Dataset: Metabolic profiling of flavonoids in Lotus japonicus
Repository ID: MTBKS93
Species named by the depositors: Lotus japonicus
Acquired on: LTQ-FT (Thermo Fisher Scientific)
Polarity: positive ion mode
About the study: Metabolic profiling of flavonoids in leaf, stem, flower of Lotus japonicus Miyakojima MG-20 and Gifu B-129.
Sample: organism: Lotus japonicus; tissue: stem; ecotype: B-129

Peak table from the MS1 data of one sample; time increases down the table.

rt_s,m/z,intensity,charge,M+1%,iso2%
2676,1283.5129,1.7e4,1,99,-
2676,641.7853,1.7e4,-,-,-
2676,673.2729,1.7e4,2,116,-
2676,1440.7052,1.5e4,2,136,-
2676,210.4340,1.4e4,-,-,-
2676,549.7684,1.3e4,-,-,-
2676,388.7210,8.6e3,-,-,-
2676,642.2728,7.7e3,-,-,-
2676,549.7572,6.0e3,-,-,-
2676,378.0448,5.4e3,-,-,-
2679,558.2674,3.8e4,2,53,-
2679,476.7381,3.3e4,2,57,-
2679,759.4320,2.7e4,-,-,-
2679,935.4648,2.1e4,-,-,-
2679,304.6427,1.6e4,-,-,-
2679,476.7322,1.6e4,2,46,-
2679,1270.0985,1.5e4,2,172,-
2679,374.9015,1.3e4,3,34,-
2679,1288.5478,1.3e4,-,-,-
2679,1299.5367,1.3e4,1,89,-
2679,681.2591,1.2e4,-,-,-
2679,777.4220,1.1e4,-,-,-
2679,631.0454,1.0e4,-,-,-
2679,315.3997,1.0e4,-,-,-
2679,210.6009,7.4e3,-,-,-
2681,597.3792,2.8e4,-,-,-
2681,773.4115,1.9e4,-,-,-
2681,550.2705,1.8e4,2,102,-
2681,658.2561,1.8e4,-,-,-
2681,367.2382,8.3e3,-,-,-
2681,203.0953,7.2e3,-,-,-
2681,317.8268,6.9e3,-,-,-
2684,653.7803,9.6e3,-,-,-
2687,1124.6127,1.8e4,-,-,-
2687,551.8551,1.7e4,-,-,-
2687,1101.6289,9.0e3,-,-,-
2687,1261.7127,6.0e3,-,-,-
2690,985.3322,3.1e4,1,50,-
2690,647.2713,1.5e4,-,-,-
2690,945.3093,1.4e4,-,-,-
2690,1146.5346,1.1e4,1,65,-
2690,229.1411,7.6e3,-,-,-
2690,1123.7977,6.1e3,-,-,-
2693,1123.5405,6.9e3,-,-,-
2693,980.3424,6.8e3,-,-,-
2696,224.7346,4.7e3,-,-,-
2696,611.3053,3.3e3,-,-,-
2699,943.5273,2.8e4,1,65,-
2699,749.1912,2.5e4,-,-,-
2699,744.2358,2.2e4,-,-,-
2699,294.2638,1.9e4,-,-,-
2699,731.2523,1.8e4,-,-,-
2699,1273.6196,1.6e4,-,-,-
2699,625.8209,1.3e4,-,-,-
2699,559.3526,4.8e3,-,-,-
2703,726.2977,3.7e4,1,35,-
2703,896.3402,1.2e4,-,-,-
2703,818.4131,9.6e3,-,-,-
2703,224.1856,8.0e3,-,-,-
2707,549.1247,2.4e4,-,-,-
2707,1267.5962,1.8e4,-,-,-
2707,1087.6803,7.6e3,-,-,-
2707,405.7105,6.9e3,-,-,-
2707,305.1442,6.7e3,-,-,-
2711,813.4642,3.6e4,1,47,-
2711,472.7538,2.2e4,-,-,-
2711,1123.7803,7.3e3,-,-,-
2715,719.2919,2.1e4,-,-,-
2715,472.7477,1.1e4,-,-,-
2715,563.3450,1.0e4,-,-,-
2715,818.9138,7.6e3,-,-,-
2715,281.1671,5.2e3,-,-,-
2715,561.8627,5.2e3,-,-,-
2718,754.3290,1.9e4,-,-,-
2718,378.0289,1.9e4,-,-,-
2718,1075.3453,1.7e4,-,-,-
2718,272.1913,1.1e4,-,-,-
2718,224.7340,7.5e3,-,-,-
2718,252.2166,4.1e3,-,-,-
2718,1077.3623,3.6e3,-,-,-
2721,1105.5803,1.4e4,-,-,-
2721,1129.3963,1.4e4,-,-,-
2721,1133.3472,1.2e4,-,-,-
2721,609.2998,7.9e3,-,-,-
2725,613.3213,2.0e4,-,-,-
2725,1101.6268,6.8e3,-,-,-
2725,405.7056,5.7e3,-,-,-
2725,811.3811,3.9e3,-,-,-
2729,377.0417,2.8e4,-,-,-
2729,1121.5744,1.5e4,1,51,-
2729,380.0274,9.8e3,-,-,-
2729,203.0953,6.1e3,-,-,-
2732,1207.5758,2.5e4,1,62,-
2732,897.2836,1.0e4,-,-,-
2732,1076.3500,9.0e3,-,-,-
2732,1105.7089,8.6e3,-,-,-
2732,224.7391,3.7e3,-,-,-
2736,957.5058,3.5e4,1,69,-
2736,1119.5598,3.4e4,-,-,-
2736,1273.5834,3.1e4,-,-,-
2736,1105.5422,2.6e4,1,66,-
2736,1128.3928,1.9e4,-,-,-
2736,811.4511,5.2e3,-,-,-
2741,885.3547,2.6e4,1,65,-
2741,625.8017,2.0e4,2,70,-
2741,517.1599,1.4e4,-,-,-
2741,920.3923,1.3e4,-,-,-
2741,224.1854,1.0e4,-,-,-
2741,381.0355,1.0e4,-,-,-
2741,423.3623,7.0e3,-,-,-
2744,496.2314,3.7e4,-,-,-
2744,719.2919,3.0e4,-,-,-
2744,248.1198,2.1e4,-,-,-
2744,1124.6118,2.1e4,-,-,-
2744,285.1698,2.1e4,-,-,-
2744,250.5979,1.3e4,-,-,-
2744,281.1702,8.5e3,-,-,-
2744,236.1839,7.6e3,-,-,-
2744,1123.5509,7.3e3,-,-,-
2747,1245.5924,2.5e4,1,69,-
2747,1123.7419,1.9e4,1,60,-
2747,927.2927,1.7e4,-,-,-
2747,520.7463,1.4e4,-,-,-
2747,611.3047,1.1e4,-,-,-
2747,559.8643,1.0e4,-,-,-
2747,559.3527,8.6e3,-,-,-
2747,375.2307,7.5e3,-,-,-
2749,1063.4734,2.3e4,-,-,-
2749,1118.6821,1.8e4,-,-,-
2749,895.4332,1.5e4,-,-,-
2749,272.1914,1.3e4,-,-,-
2749,568.2972,1.2e4,-,-,-
2749,609.2585,6.1e3,-,-,-
2749,1120.6869,4.5e3,-,-,-
2752,376.0323,2.1e4,-,-,-
2752,541.2814,8.2e3,-,-,-
2756,271.1847,1.3e4,-,-,-
2759,376.0335,2.6e4,-,-,-
2759,695.2930,1.1e4,-,-,-
2759,552.3548,8.4e3,-,-,-
2759,375.2252,7.1e3,-,-,-
2759,559.3689,6.2e3,-,-,-
2763,1123.7836,8.3e3,1,64,-
2767,777.4431,2.0e4,-,-,-
2767,897.2814,1.2e4,-,-,-
2767,791.4218,1.1e4,-,-,-
2767,1105.5778,7.4e3,-,-,-
2772,630.7941,3.4e4,-,-,-
2772,452.1920,3.2e4,-,-,-
2772,1099.5328,2.6e4,1,52,-
2772,631.2833,2.3e4,-,-,-
2772,294.2639,2.3e4,-,-,-
2772,1115.5293,2.0e4,-,-,-
2772,959.5229,1.8e4,-,-,-
2772,630.7835,1.7e4,-,-,-
2772,435.1654,1.2e4,-,-,-
2772,405.2034,1.0e4,2,61,-
2772,367.5640,5.3e3,-,-,-
2775,378.0306,2.4e4,-,-,-
2775,315.6494,7.7e3,-,-,-
2775,559.8701,4.2e3,-,-,-
2779,405.4624,9.2e3,-,-,-
2781,1107.5569,2.0e4,-,-,-
2781,442.2077,1.7e4,-,-,-
2781,821.9080,1.2e4,-,-,-
2785,540.6128,2.0e4,-,-,-
2785,272.1912,1.4e4,-,-,-
2785,367.5703,5.6e3,-,-,-
2789,611.2746,5.6e3,-,-,-
2789,550.8677,4.6e3,-,-,-
2793,405.4592,1.6e4,-,-,-
2793,250.2091,8.2e3,-,-,-
2793,229.1411,7.2e3,-,-,-
2793,270.3075,2.9e3,-,-,-
2796,673.2855,3.3e4,-,-,-
2796,1105.5397,3.0e4,1,53,-
2796,943.5268,2.8e4,1,65,-
2796,552.7910,1.9e4,2,66,-
2796,1087.6809,7.0e3,-,-,-
2800,1119.5605,3.6e4,1,68,-
2800,374.8917,1.9e4,-,-,-
2800,559.3626,1.5e4,-,-,-
2800,250.2097,1.4e4,-,-,-
2800,818.9148,1.1e4,-,-,-
2800,280.9164,9.7e3,-,-,-
2800,391.2846,9.4e3,-,-,-
2800,1125.6116,6.9e3,-,-,-
2800,1124.8081,6.8e3,-,-,-
2800,1123.4384,6.7e3,-,-,-
2800,563.3547,4.9e3,-,-,-
2804,466.2652,3.6e4,-,-,-
2804,810.8953,2.4e4,-,-,-
2804,957.5064,1.8e4,-,-,-
2804,267.2359,9.7e3,-,-,-
2804,786.4140,7.6e3,-,-,-
2804,710.3979,7.4e3,-,-,-
2808,1249.6233,2.5e4,1,67,-
2808,742.4231,1.8e4,-,-,-
2811,747.3784,2.0e4,-,-,-
2811,341.1385,1.5e4,-,-,-
2811,236.1838,9.9e3,-,-,-
2811,551.3433,8.6e3,-,-,-
2811,308.0008,7.7e3,-,-,-
2815,378.0292,2.2e4,-,-,-
2815,272.1913,1.1e4,-,-,-
2815,812.4204,1.1e4,-,-,-
2815,563.3425,7.0e3,-,-,-
2819,726.2973,1.5e4,-,-,-
2819,1128.3929,7.6e3,-,-,-
2819,375.2297,6.2e3,-,-,-
2823,666.3338,3.3e4,-,-,-
2823,827.4438,3.0e4,-,-,-
2823,551.8450,4.1e3,-,-,-
2827,1080.5596,2.1e4,-,-,-
2827,207.1588,9.0e3,-,-,-
2827,1102.6311,5.9e3,-,-,-
2830,609.2587,6.8e3,-,-,-
2834,1105.5443,1.8e4,-,-,-
2834,1024.3829,1.6e4,-,-,-
2834,1126.6457,1.4e4,-,-,-
2834,305.1440,7.4e3,-,-,-
2834,562.3603,7.1e3,-,-,-
2834,1123.5660,6.5e3,-,-,-
2838,224.1857,1.1e4,-,-,-
2838,375.2346,5.9e3,-,-,-
2838,559.3517,5.5e3,-,-,-
2842,1147.7589,2.0e4,-,-,-
2842,1234.4913,1.5e4,-,-,-
2842,1123.7798,7.9e3,-,-,-
2842,321.1169,7.6e3,-,-,-
2842,224.7348,6.5e3,-,-,-
2842,1087.6827,5.8e3,-,-,-
2842,810.8777,4.2e3,-,-,-
2849,1011.3495,2.4e4,1,45,-
2849,294.2640,2.1e4,-,-,-
2849,551.8460,4.5e3,-,-,-
2853,610.2717,1.6e4,-,-,-
2853,971.3252,1.2e4,-,-,-
2853,485.6790,7.1e3,-,-,-
2856,918.4920,1.6e4,-,-,-
2856,811.3969,1.2e4,-,-,-
2856,973.5018,1.2e4,-,-,-
2856,923.4481,1.1e4,-,-,-
2856,270.1398,7.5e3,-,-,-
2856,281.1734,6.0e3,-,-,-
2860,570.3256,1.7e4,-,-,-
2860,886.4654,1.5e4,-,-,-
2860,405.7130,4.5e3,-,-,-
2864,791.3689,8.0e3,-,-,-
2864,1120.6901,5.8e3,-,-,-
2868,607.2159,3.4e4,1,37,-
2868,378.0306,2.6e4,-,-,-
2868,549.2125,2.5e4,-,-,-
2868,602.2601,1.7e4,-,-,-
2868,229.1404,8.0e3,-,-,-
2871,510.2549,1.8e4,-,-,-
2871,280.9220,1.2e4,-,-,-
2871,822.4109,1.0e4,-,-,-
2871,1148.7620,8.1e3,-,-,-
2871,1105.7109,6.0e3,-,-,-
2875,540.9475,1.8e4,-,-,-
2875,651.3030,1.6e4,-,-,-
2875,665.2819,1.5e4,-,-,-
2875,515.2107,1.3e4,-,-,-
2875,405.7101,7.1e3,-,-,-
2875,1123.5556,5.6e3,-,-,-
2879,236.1835,8.0e3,-,-,-
2879,559.3540,7.2e3,-,-,-
2879,818.9151,6.9e3,-,-,-
2882,465.1762,2.8e4,-,-,-
2882,666.2866,1.0e4,-,-,-
2882,810.3744,5.8e3,-,-,-
2882,803.2893,5.4e3,-,-,-
2882,1118.6519,4.5e3,-,-,-
2886,810.3930,3.1e4,-,-,-
2886,304.6409,2.6e4,2,40,-
2886,1249.6237,2.4e4,1,54,-
2886,405.2083,2.0e4,-,-,-
2886,562.8360,1.6e4,-,-,-
2886,552.3550,9.1e3,-,-,-
2886,551.3433,7.6e3,-,-,-
2886,203.0954,6.5e3,-,-,-
2886,1111.6677,5.7e3,-,-,-
2890,825.2615,2.3e4,-,-,-
2890,860.2988,1.7e4,-,-,-
2890,563.3460,8.2e3,-,-,-
2890,382.0296,7.6e3,-,-,-
2890,578.3120,6.0e3,-,-,-
2894,900.4967,3.3e4,-,-,-
2894,1059.5026,3.3e4,1,53,-
2894,845.2861,1.9e4,-,-,-
2894,271.1855,1.8e4,-,-,-
2894,1123.7979,8.6e3,-,-,-
2894,811.8960,3.3e3,-,-,-
2897,380.0276,9.0e3,-,-,-
2897,252.2170,5.6e3,-,-,-
2897,1125.4085,5.5e3,-,-,-
2897,1123.8218,3.5e3,-,-,-
2901,1123.5700,4.6e3,-,-,-
2905,960.5253,2.0e4,-,-,-
2905,821.9087,1.1e4,-,-,-
2909,267.2359,8.9e3,-,-,-
2912,1146.7552,2.8e4,-,-,-
2912,1119.6850,1.6e4,-,-,-
2912,375.2343,6.6e3,-,-,-
2912,1139.6080,5.3e3,-,-,-
2916,612.8197,2.3e4,-,-,-
2916,281.1705,7.9e3,-,-,-
2916,1125.7471,5.5e3,-,-,-
2921,1191.5326,2.6e4,1,55,-
2921,595.7911,2.0e4,-,-,-
2921,570.8274,1.3e4,-,-,-
2925,821.4067,1.4e4,-,-,-
2925,367.2341,6.9e3,-,-,-
2925,839.3116,5.0e3,-,-,-
2927,304.6410,2.6e4,-,-,-
2927,1124.7970,6.7e3,-,-,-
2931,1075.5688,9.0e3,-,-,-
2931,1123.5541,5.5e3,-,-,-
2935,236.1839,9.2e3,-,-,-
2935,207.1593,6.4e3,-,-,-
2939,1126.6461,1.4e4,-,-,-
2939,405.4542,1.1e4,-,-,-
2939,270.1385,5.8e3,-,-,-
2939,367.5641,4.4e3,-,-,-
2942,752.3347,2.5e4,-,-,-
2942,833.2998,1.8e4,-,-,-
2942,224.7348,7.2e3,-,-,-
2942,814.9872,7.0e3,-,-,-
2946,377.0417,2.7e4,-,-,-
2946,305.1431,1.0e4,-,-,-
2946,405.7102,6.8e3,-,-,-
2958,563.1401,2.6e4,-,-,-
2958,294.2640,2.3e4,1,17,-
2958,551.8554,1.7e4,-,-,-
2958,607.2157,1.6e4,-,-,-
2958,1123.5176,7.1e3,-,-,-
2958,281.1734,4.9e3,-,-,-
2958,270.1408,4.2e3,-,-,-
2962,543.1478,3.7e4,1,41,-
2962,503.1553,2.6e4,-,-,-
2962,486.7450,2.5e4,2,54,-
2962,1110.3823,2.4e4,-,-,-
2962,376.0320,2.2e4,-,-,-
2962,485.1449,1.9e4,-,-,-
2962,549.2127,1.7e4,-,-,-
2962,538.1825,1.5e4,-,-,-
2962,1129.4389,1.4e4,-,-,-
2962,811.4484,9.7e3,-,-,-
2962,521.1565,9.6e3,-,-,-
2962,269.0960,8.4e3,-,-,-
2962,609.2591,8.1e3,-,-,-
2962,269.0970,6.9e3,-,-,-
2962,1120.6893,5.5e3,-,-,-
2964,379.0388,2.7e4,-,-,-
2964,681.3137,2.2e4,-,-,-
2964,802.3179,1.2e4,-,-,-
2964,324.5020,9.8e3,-,-,-
2964,224.9354,4.4e3,-,-,-
2967,633.2925,2.9e4,1,50,-
2967,543.3686,2.3e4,-,-,-
2967,615.3898,1.5e4,-,-,-
2967,719.3824,9.6e3,-,-,-
2967,367.2293,8.9e3,3,87,-
2967,892.3827,7.9e3,-,-,-
2967,375.2262,7.4e3,-,-,-
2967,1045.3287,4.9e3,-,-,-
2967,224.7387,4.7e3,-,-,-
2970,525.3580,3.3e4,1,32,-
2970,701.3904,3.3e4,1,34,-
2970,1191.5809,3.0e4,-,-,-
2970,1332.6727,2.6e4,2,120,-
2970,983.5221,2.6e4,-,-,-
2970,563.2533,2.6e4,2,36,-
2970,1054.5382,2.3e4,-,-,-
2970,707.4375,2.2e4,-,-,-
2970,1129.4743,1.9e4,-,-,-
2970,421.3471,1.8e4,-,-,-
2970,480.3842,1.8e4,-,-,-
2970,1056.5145,1.7e4,2,111,-
2970,261.6323,1.5e4,-,-,-
2970,1072.4821,1.5e4,2,88,-
2970,249.2035,1.4e4,-,-,-
2970,261.6300,1.2e4,-,-,-
2970,881.4547,1.2e4,-,-,-
2970,1125.6125,1.1e4,-,-,-
2970,1045.6243,1.1e4,1,78,-
2970,405.4615,1.0e4,-,-,-
2970,562.7410,7.7e3,-,-,-
2970,203.0954,7.3e3,-,-,-
2970,209.1032,7.2e3,-,-,-
2970,1123.7982,5.4e3,-,-,-
2970,280.9274,3.7e3,-,-,-
2972,1067.4665,3.5e4,1,63,-
2972,348.8406,3.2e4,-,-,-
2972,449.7330,2.7e4,2,50,-
2972,261.3806,2.5e4,-,-,-
2972,261.3827,2.1e4,-,-,-
2972,261.3781,1.6e4,-,-,-
2972,449.7271,1.4e4,2,41,-
